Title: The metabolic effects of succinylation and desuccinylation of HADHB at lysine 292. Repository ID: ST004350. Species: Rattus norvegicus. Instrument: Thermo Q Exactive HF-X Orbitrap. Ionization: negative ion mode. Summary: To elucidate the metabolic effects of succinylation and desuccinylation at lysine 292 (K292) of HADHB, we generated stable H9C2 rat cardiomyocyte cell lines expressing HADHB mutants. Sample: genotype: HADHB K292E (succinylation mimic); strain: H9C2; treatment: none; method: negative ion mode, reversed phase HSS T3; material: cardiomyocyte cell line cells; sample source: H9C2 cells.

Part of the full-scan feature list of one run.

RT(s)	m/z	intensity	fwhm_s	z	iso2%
156	281.1003	8.4e5	6	-	-
156	234.8683	8.0e5	21	-	-
156	261.9612	7.2e5	47	-	-
156	144.0447	6.9e5	5	-	-
156	366.0792	6.6e5	4	-	-
156	241.0701	5.8e5	12	-	-
156	154.9177	4.9e5	26	-	-
156	194.9876	4.5e5	26	-	-
157	101.0597	5.6e6	9	-	-
157	106.0399	3.9e6	3	-	-
157	249.0139	2.2e6	8	-	-
157	198.9748	9.2e5	44	-	-
157	269.2114	8.8e5	87	-	-
157	128.6712	7.5e5	9	-	-
157	92.0243	7.0e5	25	-	-
157	153.0220	6.7e5	10	-	-
157	180.0659	6.6e5	57	-	-
157	129.4399	6.4e5	17	-	-
157	236.0420	5.0e5	5	-	-
158	97.0286	6.5e5	16	-	-
158	128.9592	6.0e5	6	-	-
158	263.1398	5.5e5	4	-	-
158	158.1258	5.0e5	26	-	-
158	129.1481	4.8e5	7	-	-
158	126.0298	4.5e5	15	-	-
159	390.5617	3.3e6	8	-	-
159	607.2942	3.0e6	5	1	-
159	782.1329	1.0e6	17	-	-
159	400.2204	8.8e5	4	-	-
159	330.1675	5.5e5	7	-	-
159	117.0737	4.9e5	9	-	-
159	363.5714	4.7e5	5	-	-
159	257.2392	4.7e5	26	-	-
160	434.1307	2.1e6	11	1	-
160	426.1444	1.4e6	8	-	-
160	107.0353	6.8e5	7	-	-
160	336.0513	6.8e5	4	-	-
160	152.0015	5.5e5	54	-	-
161	394.0578	2.2e6	5	-	-
161	386.1132	1.4e6	5	-	-
